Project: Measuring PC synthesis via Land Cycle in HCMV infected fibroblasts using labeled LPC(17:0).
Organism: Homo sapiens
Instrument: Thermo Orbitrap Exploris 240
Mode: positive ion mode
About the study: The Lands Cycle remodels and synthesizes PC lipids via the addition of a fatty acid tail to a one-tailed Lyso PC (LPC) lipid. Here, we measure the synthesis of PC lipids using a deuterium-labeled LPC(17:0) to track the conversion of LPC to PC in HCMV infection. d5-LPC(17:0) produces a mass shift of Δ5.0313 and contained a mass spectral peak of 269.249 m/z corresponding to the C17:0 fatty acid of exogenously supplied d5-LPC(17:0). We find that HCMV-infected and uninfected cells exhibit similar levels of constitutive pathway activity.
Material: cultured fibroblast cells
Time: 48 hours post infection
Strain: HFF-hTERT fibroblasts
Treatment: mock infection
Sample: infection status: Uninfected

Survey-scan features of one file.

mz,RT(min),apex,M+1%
790.7425,12.35,4.4e5,-
711.6042,12.35,4.2e5,57
791.7457,12.35,3.6e5,-
1307.2335,12.35,2.5e5,100
1346.2495,12.35,1.1e5,85
341.2685,12.35,1.1e5,-
660.6137,12.35,8.6e4,-
302.3052,12.35,8.2e4,-
277.1796,12.35,5.5e4,-
288.2895,12.35,5.0e4,-
688.1971,12.35,4.9e4,-
1312.1897,12.36,3.2e5,114
914.8152,12.36,2.7e5,77
603.5344,12.36,1.7e5,53
489.4153,12.36,7.7e4,-
656.6335,12.38,2.5e5,59
931.7706,12.38,2.4e5,64
741.7309,12.38,1.9e5,-
1350.2052,12.38,1.6e5,86
975.7586,12.38,1.0e5,68
992.7483,12.38,6.8e4,-
822.7534,12.38,6.2e4,-
923.7447,12.39,5.9e5,59
765.5935,12.39,2.1e5,60
786.7111,12.39,1.8e5,69
814.7429,12.39,1.6e5,63
771.6752,12.39,1.4e5,-
1300.1894,12.39,1.0e5,-
677.5626,12.39,8.6e4,-
726.7117,12.39,7.8e4,-
1060.9255,12.39,6.0e4,-
800.7268,12.39,5.3e4,-
723.6045,12.41,9.7e4,-
907.8496,12.41,8.9e4,-
1333.2492,12.41,8.3e4,125
282.2789,12.41,6.4e4,-
869.7553,12.42,3.3e5,51
885.7291,12.42,8.2e4,-
429.0887,12.42,6.6e4,-
299.0616,12.42,5.1e4,-
784.5818,12.42,4.9e4,-
715.5783,12.43,6.6e5,61
736.6959,12.43,6.4e5,57
1376.2212,12.43,3.4e5,110
1036.9253,12.43,3.2e5,78
721.6597,12.43,2.6e5,-
1371.2651,12.43,2.5e5,109
957.7868,12.43,1.7e5,67
649.5888,12.43,1.5e5,-
383.3672,12.43,1.5e5,32
1022.9097,12.43,1.1e5,52
1089.8817,12.43,1.0e5,-
708.6649,12.43,9.7e4,-
767.5912,12.43,9.1e4,-
777.7305,12.43,8.8e4,-
677.6228,12.43,7.6e4,-
1584.3887,12.43,6.4e4,123
1002.8471,12.43,5.5e4,-
1338.2053,12.45,2.1e5,95
1364.2212,12.46,1.2e5,-
882.7885,12.46,6.8e4,-
1341.2187,12.46,5.2e4,-
853.7244,12.46,4.9e4,-
740.7274,12.47,3.5e5,-
940.8317,12.47,1.7e5,64
1327.2086,12.47,8.4e4,-
1024.9252,12.47,8.1e4,73
724.6960,12.47,8.1e4,-
503.4134,12.47,5.8e4,-
447.1561,12.47,5.5e4,-
992.8996,12.47,4.9e4,-
908.8041,12.49,7.7e4,-
895.7714,12.50,2.5e5,-
907.2583,12.50,8.3e4,-
911.7451,12.50,5.3e4,-
974.9102,12.51,6.0e5,76
675.6046,12.51,4.4e5,45
670.6495,12.51,1.5e5,43
1052.8630,12.51,1.1e5,82
1062.9413,12.51,1.1e5,104
1795.4848,12.51,9.8e4,166
371.3670,12.51,8.8e4,-
973.7243,12.51,6.9e4,64
854.7737,12.53,6.9e5,65
1012.9255,12.53,6.7e5,65
894.8470,12.53,5.7e5,71
775.6354,12.53,4.1e5,56
908.8623,12.53,2.9e5,-
933.7866,12.53,2.8e5,68
978.8471,12.53,2.7e5,59
1317.1153,12.53,1.7e5,64
998.9097,12.53,1.7e5,66
968.7687,12.53,1.7e5,62
754.7434,12.53,1.7e5,54
791.6095,12.53,1.2e5,-
840.7586,12.53,1.0e5,50
812.7268,12.53,9.6e4,-
797.6910,12.53,7.7e4,-
880.7431,12.53,7.7e4,-
1401.2092,12.53,6.7e4,-
551.5034,12.53,6.6e4,-
822.7536,12.53,5.9e4,-
873.7296,12.54,2.4e5,58
703.5779,12.54,1.1e5,65
901.7244,12.54,1.1e5,-
579.5345,12.54,9.9e4,-
462.2657,12.54,6.1e4,-
725.6994,12.54,5.5e4,-
1015.9347,12.54,5.5e4,-
949.7607,12.56,8.9e4,-
921.7866,12.56,5.4e4,-
741.5940,12.58,5.6e5,51
790.7426,12.58,5.5e5,53
762.7114,12.58,4.2e5,62
747.6749,12.58,1.6e5,-
776.7270,12.58,1.4e5,56
802.7427,12.58,1.3e5,53
703.6377,12.58,6.7e4,-
793.6071,12.58,5.5e4,-
675.5077,12.58,5.3e4,-
916.8313,12.60,3.0e5,66
221.1172,12.60,7.5e4,-
910.8203,12.60,6.0e4,-
713.6479,12.60,5.9e4,-
490.3163,12.60,5.5e4,-
574.3162,12.61,5.0e4,-
899.7450,12.62,4.5e5,70
577.5188,12.62,1.2e5,-
951.7584,12.62,1.0e5,71
605.5502,12.62,8.1e4,-
968.7486,12.64,5.6e4,-
902.7276,12.65,7.4e4,-
708.6648,12.67,2.0e5,48
713.6202,12.67,1.8e5,56
792.7587,12.67,1.1e5,-
793.7616,12.67,1.1e5,-
1038.9412,12.68,2.5e5,88
959.8026,12.68,1.3e5,80
1319.1289,12.68,1.2e5,58
768.6127,12.68,6.6e4,-
1537.3909,12.68,5.6e4,-
381.2975,12.68,5.2e4,-
954.8472,12.69,6.0e5,65
830.7739,12.69,5.5e5,58
751.6355,12.69,4.4e5,46
944.2676,12.69,9.0e4,95
1869.5038,12.69,7.6e4,161
712.6960,12.71,5.5e5,48
946.8785,12.71,5.4e5,73
691.5783,12.71,5.0e5,55
925.7606,12.71,2.6e5,75
726.7114,12.71,1.6e5,54
908.8780,12.71,1.5e5,79
1344.1948,12.71,1.4e5,97
1065.8818,12.71,1.4e5,93
788.7273,12.71,9.3e4,56
1404.2533,12.71,8.9e4,-
603.5345,12.71,6.9e4,-
243.2106,12.71,6.5e4,-
601.4860,12.71,6.4e4,-
1407.3591,12.72,4.7e5,85
1980.8355,12.72,2.7e5,173
1307.2432,12.72,2.6e5,-
752.7271,12.72,1.8e5,54
1562.4041,12.72,1.7e5,99
816.7590,12.72,1.1e5,62
751.5609,12.72,8.9e4,-
1004.8627,12.72,7.7e4,86
835.2378,12.72,6.4e4,-
743.5918,12.73,8.0e4,-
484.2752,12.73,6.2e4,-
420.2188,12.73,4.9e4,-
1354.2366,12.75,4.9e5,102
866.8157,12.75,4.2e5,61
1349.2814,12.75,2.8e5,89
951.9131,12.75,1.4e5,39
871.7713,12.76,6.5e4,-
766.7427,12.78,6.1e5,48
1380.2522,12.78,6.0e5,118
717.5940,12.78,5.9e5,51
738.7116,12.78,4.6e5,60
1375.2970,12.78,3.8e5,101
723.6751,12.78,1.8e5,58
778.7428,12.78,1.1e5,80
1026.9410,12.78,1.0e5,72
1091.8971,12.78,9.8e4,88
209.1172,12.79,6.0e5,-
935.8023,12.79,3.3e5,71
942.8473,12.79,2.2e5,59
836.8053,12.79,2.0e5,60
769.6070,12.79,1.2e5,-
710.6803,12.79,7.4e4,-
976.9256,12.80,3.7e5,68
980.8630,12.80,3.6e5,70
734.6803,12.80,2.7e5,55
818.7741,12.80,2.3e5,-
819.7775,12.80,2.0e5,-
1000.9253,12.80,2.0e5,65
920.8988,12.80,1.8e5,61
739.6357,12.80,1.6e5,64
